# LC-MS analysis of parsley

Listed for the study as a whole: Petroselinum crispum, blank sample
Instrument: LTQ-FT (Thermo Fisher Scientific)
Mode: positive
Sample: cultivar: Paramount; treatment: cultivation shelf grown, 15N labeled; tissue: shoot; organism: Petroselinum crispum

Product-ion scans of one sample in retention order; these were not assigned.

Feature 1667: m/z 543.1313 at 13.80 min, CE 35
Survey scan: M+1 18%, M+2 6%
peak_list = [(363.146,9),(381.141,100),(524.925,1)]

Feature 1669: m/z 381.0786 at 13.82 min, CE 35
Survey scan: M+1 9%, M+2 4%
peak_list = [(125.115,1),(193.181,2),(201.001,81),(207.174,1),(219.035,100),(233.036,6),(247.167,3),(259.102,1),(265.063,1),(291.304,1),(319.208,1),(335.352,3),(345.300,3),(349.127,1),(363.176,31)]

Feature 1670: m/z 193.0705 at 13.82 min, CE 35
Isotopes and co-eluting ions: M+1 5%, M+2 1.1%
peak_list = [(60.947,2),(84.880,2),(85.969,2),(86.910,3),(100.876,1),(128.948,13),(146.940,100),(156.949,13),(175.031,8)]

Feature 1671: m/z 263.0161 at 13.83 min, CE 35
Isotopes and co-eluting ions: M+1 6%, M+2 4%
peak_list = [(102.949,3),(112.844,4),(129.843,2),(131.028,39),(131.868,19),(134.943,3),(156.871,8),(166.000,4),(167.048,3),(170.064,4),(175.054,5),(191.112,7),(192.132,4),(197.078,5),(198.075,6),(199.122,3),(206.128,2),(207.027,3),(219.080,2),(226.153,8),(227.136,22),(244.196,24),(245.168,100),(253.072,5),(254.313,4)]

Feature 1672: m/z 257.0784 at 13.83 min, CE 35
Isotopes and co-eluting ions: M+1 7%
peak_list = [(124.928,100)]

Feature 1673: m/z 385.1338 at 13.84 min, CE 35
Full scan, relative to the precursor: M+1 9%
peak_list = [(128.973,3),(138.994,3),(145.175,1),(146.934,15),(168.983,5),(187.018,5),(193.015,39),(205.045,74),(222.992,87),(255.097,18),(259.129,2),(265.139,2),(269.103,3),(269.791,1),(277.153,8),(279.061,1),(295.018,4),(303.141,2),(304.202,1),(323.280,2),(328.140,1),(339.362,3),(341.331,1),(349.319,1),(363.918,1),(367.242,100),(376.343,5)]

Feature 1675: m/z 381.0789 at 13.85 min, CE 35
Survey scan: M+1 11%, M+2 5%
peak_list = [(130.955,1),(183.177,1),(200.941,100),(207.217,6),(219.034,99),(232.908,3),(245.127,1),(247.131,11),(248.289,2),(250.139,1),(251.239,2),(264.260,4),(265.231,7),(269.081,1),(285.175,1),(291.120,2),(301.223,2),(318.947,6),(333.685,2),(337.282,4),(345.241,12),(351.222,1),(362.246,5),(363.271,50)]

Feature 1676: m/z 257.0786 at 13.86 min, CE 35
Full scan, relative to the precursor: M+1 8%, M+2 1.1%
peak_list = [(124.892,100),(168.978,1),(239.173,4)]

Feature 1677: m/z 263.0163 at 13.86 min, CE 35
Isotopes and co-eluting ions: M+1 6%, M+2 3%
peak_list = [(129.047,3),(131.110,12),(132.009,4),(132.903,9),(134.930,3),(150.106,2),(151.169,3),(156.842,5),(166.134,3),(173.068,11),(190.968,6),(215.084,5),(217.021,14),(227.090,34),(230.126,3),(245.043,100),(254.314,3)]

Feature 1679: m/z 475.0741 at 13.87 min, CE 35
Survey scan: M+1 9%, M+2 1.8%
peak_list = [(229.117,2),(246.102,6),(247.076,87),(284.767,2),(313.121,2),(343.185,1),(345.212,1),(361.225,7),(377.090,1),(439.137,100),(456.276,4),(457.079,12)]

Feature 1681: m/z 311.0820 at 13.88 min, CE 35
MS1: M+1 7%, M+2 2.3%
peak_list = [(116.984,1),(130.961,2),(145.022,3),(162.951,30),(181.007,100),(234.952,18),(275.074,1),(278.219,1),(293.181,8),(301.196,2)]

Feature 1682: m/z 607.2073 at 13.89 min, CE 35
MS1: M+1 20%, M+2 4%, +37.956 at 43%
peak_list = [(176.204,5),(178.851,6),(243.918,6),(247.167,43),(248.093,15),(294.294,5),(325.138,11),(343.170,17),(351.217,12),(355.131,6),(358.940,13),(360.323,24),(379.329,23),(397.313,5),(407.207,6),(444.917,15),(450.423,19),(456.010,7),(459.251,9),(467.202,5),(474.204,19),(475.191,33),(477.421,11),(492.954,7),(533.304,6),(588.583,35),(589.196,100),(592.826,6)]

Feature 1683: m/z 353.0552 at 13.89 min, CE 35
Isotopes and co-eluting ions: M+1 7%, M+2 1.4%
peak_list = [(140.047,21),(140.927,100),(335.198,1)]

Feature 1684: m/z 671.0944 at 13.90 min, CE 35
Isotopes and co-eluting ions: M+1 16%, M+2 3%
peak_list = [(236.200,1),(237.109,5),(433.204,3),(528.360,30),(529.166,78),(530.184,1),(546.066,29),(547.046,100),(548.092,1)]

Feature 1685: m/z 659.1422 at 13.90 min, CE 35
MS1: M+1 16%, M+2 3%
peak_list = [(337.151,20),(361.179,2),(469.277,20),(493.234,100),(511.354,3),(583.236,3),(640.458,1),(641.257,7)]

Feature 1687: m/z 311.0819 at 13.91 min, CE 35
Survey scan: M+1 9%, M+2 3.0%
peak_list = [(116.972,1),(130.957,2),(145.023,3),(162.068,1),(162.955,27),(180.995,100),(234.253,2),(235.118,16),(275.140,1),(293.192,7)]

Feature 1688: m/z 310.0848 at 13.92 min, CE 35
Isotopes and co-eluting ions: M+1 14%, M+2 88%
peak_list = [(130.949,14),(144.012,1),(144.992,2),(161.930,13),(163.024,23),(179.985,100),(181.043,46),(234.050,16),(235.109,8),(245.015,6),(272.051,4),(274.070,2),(278.071,6),(291.110,4),(292.101,10),(293.160,1),(301.058,11)]

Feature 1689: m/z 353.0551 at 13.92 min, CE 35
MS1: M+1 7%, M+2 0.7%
peak_list = [(140.019,25),(140.932,100),(335.295,1)]

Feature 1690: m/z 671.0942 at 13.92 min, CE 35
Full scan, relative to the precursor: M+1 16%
peak_list = [(236.209,2),(237.198,5),(433.195,3),(528.278,34),(529.115,91),(530.100,2),(546.242,44),(547.096,100),(548.098,2)]

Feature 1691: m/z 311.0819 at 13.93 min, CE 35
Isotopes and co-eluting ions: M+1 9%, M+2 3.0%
peak_list = [(116.876,1),(144.895,2),(162.960,24),(164.048,3),(180.953,100),(181.955,13),(235.023,16),(236.031,3),(275.102,1),(293.119,7),(294.047,2)]

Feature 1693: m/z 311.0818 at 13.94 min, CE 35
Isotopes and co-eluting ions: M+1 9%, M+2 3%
peak_list = [(116.859,1),(144.986,3),(162.926,27),(180.026,7),(180.950,100),(235.028,17),(293.098,7)]

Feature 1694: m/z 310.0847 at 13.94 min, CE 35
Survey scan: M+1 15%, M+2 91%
peak_list = [(130.874,11),(143.908,1),(144.939,2),(161.933,13),(162.978,25),(179.971,100),(181.035,49),(234.048,17),(235.018,9),(245.162,5),(272.082,4),(274.075,2),(278.038,6),(291.161,3),(292.146,9),(301.021,11)]

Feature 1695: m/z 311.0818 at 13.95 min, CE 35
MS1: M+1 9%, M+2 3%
peak_list = [(116.991,1),(144.929,2),(162.922,23),(164.044,1),(180.997,100),(181.973,4),(235.104,15),(236.114,1),(275.156,1),(293.076,8)]

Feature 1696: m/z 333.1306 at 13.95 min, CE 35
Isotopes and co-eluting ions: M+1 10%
peak_list = [(108.990,2),(136.982,2),(153.068,6),(171.082,9),(315.087,100)]

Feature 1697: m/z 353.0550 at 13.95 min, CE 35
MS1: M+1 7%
peak_list = [(140.911,100),(335.258,2)]

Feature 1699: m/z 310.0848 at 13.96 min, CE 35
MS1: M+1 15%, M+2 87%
peak_list = [(116.942,1),(130.992,10),(143.979,1),(145.001,2),(161.953,12),(162.943,24),(179.927,100),(181.016,47),(233.999,16),(235.137,8),(244.974,4),(246.146,1),(272.115,4),(274.127,2),(278.081,6),(291.209,4),(292.162,9),(301.111,10)]

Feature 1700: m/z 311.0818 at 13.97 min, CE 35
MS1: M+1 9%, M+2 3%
peak_list = [(145.021,2),(162.957,27),(163.965,5),(180.972,100),(181.997,21),(235.046,14),(236.029,5),(275.133,1),(293.141,6),(294.164,3)]

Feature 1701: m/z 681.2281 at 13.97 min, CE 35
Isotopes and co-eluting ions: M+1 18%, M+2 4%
peak_list = [(233.076,13),(272.781,15),(310.208,47),(311.087,100),(323.179,15),(336.742,16),(361.245,14),(369.188,25),(379.295,13),(382.900,16),(425.241,49),(450.322,26),(463.001,20),(493.533,21),(495.602,65),(503.305,13),(505.193,28),(511.281,43),(519.290,18),(551.393,21),(565.637,15),(579.068,15),(592.646,13),(635.122,20),(636.979,26),(637.805,45),(649.604,20),(663.551,88)]

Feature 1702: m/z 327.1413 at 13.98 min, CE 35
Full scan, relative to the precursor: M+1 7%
peak_list = [(118.998,100),(212.860,1),(215.073,1),(228.966,3),(232.982,5),(251.170,2),(265.121,5),(268.045,3),(270.306,32),(271.235,2),(275.181,2),(282.920,2),(298.361,16),(309.057,4)]

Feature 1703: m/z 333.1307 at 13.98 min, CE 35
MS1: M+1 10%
peak_list = [(109.010,2),(136.915,2),(153.026,6),(171.076,9),(315.084,100)]

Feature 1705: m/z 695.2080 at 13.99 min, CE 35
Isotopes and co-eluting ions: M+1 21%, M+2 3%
peak_list = [(240.192,11),(241.043,10),(275.073,10),(310.292,69),(311.214,35),(338.191,13),(353.149,30),(357.234,11),(368.265,8),(394.853,9),(422.857,10),(435.298,16),(458.412,15),(460.440,8),(485.313,16),(493.238,100),(502.350,59),(509.108,14),(519.233,25),(523.714,30),(533.171,32),(534.162,15),(560.796,9),(596.438,10),(611.727,11),(619.382,17),(676.260,16),(677.050,12)]

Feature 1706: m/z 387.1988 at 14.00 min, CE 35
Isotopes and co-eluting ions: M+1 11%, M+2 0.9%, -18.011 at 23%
peak_list = [(118.923,100),(207.119,1),(225.219,3),(247.157,1),(265.108,1),(268.919,27),(369.120,5)]

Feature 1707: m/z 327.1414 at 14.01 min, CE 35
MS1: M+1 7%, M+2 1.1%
peak_list = [(96.928,8),(119.060,7),(168.940,2),(182.976,19),(193.242,11),(197.249,4),(204.856,5),(213.158,4),(215.043,10),(232.923,21),(239.272,5),(242.041,2),(251.286,9),(265.182,8),(269.980,100),(281.077,19),(283.042,7),(290.997,9),(295.079,3),(298.277,79),(309.018,51),(317.302,13)]

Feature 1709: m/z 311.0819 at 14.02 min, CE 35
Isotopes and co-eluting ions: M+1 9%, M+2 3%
peak_list = [(116.984,1),(119.007,2),(144.990,2),(145.972,2),(146.982,3),(162.975,16),(163.980,16),(165.039,27),(181.008,62),(181.992,70),(182.989,100),(235.071,5),(236.006,13),(237.024,19),(249.090,1),(276.133,1),(277.155,1),(294.087,9),(295.169,9)]

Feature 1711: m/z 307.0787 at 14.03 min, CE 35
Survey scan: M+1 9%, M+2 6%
peak_list = [(130.925,67),(183.130,24),(185.009,11),(189.022,32),(191.205,100),(208.009,15),(229.150,14),(252.838,14),(261.238,20),(289.204,79)]

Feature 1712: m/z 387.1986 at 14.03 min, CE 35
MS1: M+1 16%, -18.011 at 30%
peak_list = [(118.959,100),(225.159,5),(247.111,4),(269.030,27),(289.328,1),(340.669,3),(351.144,1),(355.303,1),(369.096,12)]

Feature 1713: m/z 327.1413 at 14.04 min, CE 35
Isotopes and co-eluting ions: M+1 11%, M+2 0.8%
peak_list = [(94.019,6),(96.919,16),(111.015,4),(144.973,8),(147.152,9),(165.041,4),(180.900,4),(182.913,11),(187.053,11),(213.072,12),(215.096,24),(228.105,9),(233.119,5),(237.145,5),(250.893,12),(255.148,5),(264.948,44),(269.194,29),(270.216,91),(271.184,6),(281.257,12),(291.296,8),(296.243,19),(298.331,63),(299.221,14),(309.158,100),(312.182,6),(320.777,15)]

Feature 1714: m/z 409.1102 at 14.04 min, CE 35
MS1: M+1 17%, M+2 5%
peak_list = [(130.920,6),(149.178,16),(205.129,6),(219.278,9),(225.067,6),(229.220,5),(231.151,14),(231.984,6),(233.125,10),(235.253,6),(246.277,16),(247.160,28),(257.266,7),(275.228,26),(278.103,5),(279.150,85),(289.309,4),(291.221,14),(307.050,13),(309.345,6),(317.248,6),(319.016,5),(342.015,6),(347.318,8),(373.214,22),(379.231,6),(390.456,29),(391.269,100)]

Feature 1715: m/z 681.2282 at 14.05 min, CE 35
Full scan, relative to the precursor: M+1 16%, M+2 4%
peak_list = [(253.184,18),(310.119,20),(311.168,100),(314.165,13),(367.084,16),(425.261,41),(481.477,14),(494.737,24),(495.597,19),(511.241,24),(531.523,14),(551.267,11),(561.281,14),(565.760,8),(583.578,10),(590.461,17),(593.123,9),(631.305,9),(635.116,7),(637.268,16),(663.163,22),(668.629,16)]

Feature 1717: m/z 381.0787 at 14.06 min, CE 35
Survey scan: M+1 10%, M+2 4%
peak_list = [(175.154,3),(179.116,2),(201.005,84),(205.106,3),(219.002,100),(223.062,4),(232.888,9),(246.072,2),(247.203,2),(265.123,9),(288.847,3),(291.034,20),(293.131,10),(301.048,2),(315.088,4),(316.352,3),(317.294,4),(319.050,57),(321.007,3),(332.903,4),(335.219,4),(336.075,5),(338.058,2),(345.034,13),(362.081,9),(363.102,62),(371.335,4),(372.134,4)]

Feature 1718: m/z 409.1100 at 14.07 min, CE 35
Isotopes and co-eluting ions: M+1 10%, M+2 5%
peak_list = [(131.066,6),(149.094,6),(200.951,6),(209.050,5),(229.166,6),(233.201,7),(247.105,36),(258.944,7),(275.166,10),(275.963,7),(277.320,5),(279.053,76),(292.271,7),(293.041,10),(301.046,11),(317.370,5),(341.371,7),(343.274,5),(345.033,10),(347.385,5),(349.134,6),(365.336,6),(373.101,16),(380.772,5),(390.467,30),(391.291,100),(399.721,11),(403.202,5)]

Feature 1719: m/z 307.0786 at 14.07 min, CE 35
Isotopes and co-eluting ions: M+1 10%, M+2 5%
peak_list = [(115.907,4),(125.026,4),(130.995,29),(144.944,8),(148.947,5),(165.197,3),(171.072,4),(177.003,5),(191.139,100),(193.221,3),(200.964,7),(203.136,5),(209.047,4),(211.096,7),(216.248,4),(229.190,5),(238.099,2),(247.156,8),(258.865,3),(261.115,18),(277.191,4),(278.964,4),(288.091,5),(289.112,70)]

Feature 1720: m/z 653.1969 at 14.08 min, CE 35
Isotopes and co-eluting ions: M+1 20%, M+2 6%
peak_list = [(247.299,18),(311.175,37),(345.301,20),(353.052,9),(431.093,41),(463.225,14),(474.225,17),(477.385,20),(491.060,100),(504.552,9),(516.441,13),(522.151,17),(619.524,12),(635.255,62)]

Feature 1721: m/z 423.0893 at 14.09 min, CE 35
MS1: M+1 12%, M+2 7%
peak_list = [(146.915,2),(190.920,2),(201.247,1),(207.228,2),(215.066,1),(237.043,1),(246.964,100),(258.972,1),(261.013,8),(275.208,4),(290.214,2),(291.181,10),(292.358,2),(293.245,4),(323.221,4),(343.013,2),(347.181,4),(361.190,1),(363.286,5),(374.897,3),(377.123,3),(378.302,3),(387.126,2),(404.352,10),(405.144,32)]

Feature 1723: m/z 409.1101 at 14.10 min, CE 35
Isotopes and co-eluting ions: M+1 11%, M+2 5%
peak_list = [(228.983,9),(230.921,8),(233.170,5),(237.061,11),(245.272,9),(246.131,8),(247.109,31),(252.042,5),(259.084,5),(274.049,9),(277.175,5),(278.051,15),(279.168,63),(310.057,5),(316.945,6),(319.190,13),(323.073,6),(325.068,6),(345.334,7),(348.894,18),(351.237,6),(360.249,5),(363.110,7),(365.224,6),(371.383,7),(373.037,11),(391.222,100),(400.360,10)]

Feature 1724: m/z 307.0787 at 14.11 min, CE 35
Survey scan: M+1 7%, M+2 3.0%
peak_list = [(124.990,3),(131.050,29),(135.111,3),(135.963,2),(144.950,14),(147.906,2),(149.107,3),(171.067,2),(175.985,2),(191.125,68),(201.011,6),(204.938,4),(211.192,6),(217.201,3),(218.118,2),(219.052,6),(229.092,2),(233.296,11),(235.063,2),(245.071,17),(247.226,5),(252.287,2),(256.901,2),(261.100,28),(263.020,6),(271.189,5),(277.062,3),(289.026,100)]

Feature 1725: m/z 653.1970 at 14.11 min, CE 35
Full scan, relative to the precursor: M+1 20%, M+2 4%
peak_list = [(213.067,42),(292.187,39),(309.165,74),(310.246,32),(311.151,96),(314.997,71),(384.978,42),(393.239,32),(428.984,32),(449.379,35),(462.535,42),(490.414,42),(491.267,96),(501.008,35),(519.062,61),(523.198,26),(534.365,42),(551.305,97),(563.623,100),(619.311,55),(620.406,64),(633.018,32),(635.352,65)]

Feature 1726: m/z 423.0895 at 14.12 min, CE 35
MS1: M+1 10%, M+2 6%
peak_list = [(131.073,1),(146.947,3),(171.088,2),(191.007,2),(201.014,2),(207.042,4),(215.207,1),(245.097,1),(247.029,100),(261.162,18),(275.316,2),(287.244,2),(289.161,1),(291.247,10),(293.134,5),(307.003,4),(317.237,2),(323.058,5),(331.069,3),(335.237,3),(347.180,2),(363.098,12),(377.247,8),(379.374,2),(385.206,2),(387.262,4),(404.401,15),(405.261,33)]

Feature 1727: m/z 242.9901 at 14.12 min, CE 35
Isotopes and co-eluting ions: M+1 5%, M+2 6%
peak_list = [(84.947,4),(113.016,2),(128.982,3),(136.985,2),(145.051,2),(154.183,3),(155.009,3),(168.900,8),(177.052,11),(181.202,5),(182.983,2),(191.158,2),(196.087,24),(197.117,100),(201.153,4),(207.221,4),(215.247,2),(225.138,53),(233.993,5)]

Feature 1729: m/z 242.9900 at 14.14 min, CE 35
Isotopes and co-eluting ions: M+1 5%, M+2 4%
peak_list = [(85.014,2),(108.969,4),(144.994,5),(154.010,3),(164.877,2),(169.067,4),(177.142,4),(196.182,19),(197.119,100),(201.087,7),(207.231,2),(215.256,4),(224.211,25),(225.136,40),(233.957,9)]

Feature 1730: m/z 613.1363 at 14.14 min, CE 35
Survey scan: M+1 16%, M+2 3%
peak_list = [(242.998,11),(259.997,3),(365.142,4),(404.168,3),(404.981,3),(409.216,100),(421.123,8),(423.487,3),(427.142,8),(427.887,4),(437.079,42),(447.239,4),(451.318,6),(465.178,8),(477.699,6),(478.772,4),(483.457,4),(507.126,6),(508.113,5),(509.006,4),(510.183,6),(511.289,4),(521.274,7),(545.739,5),(553.598,4),(569.487,4),(593.900,4),(595.148,36)]
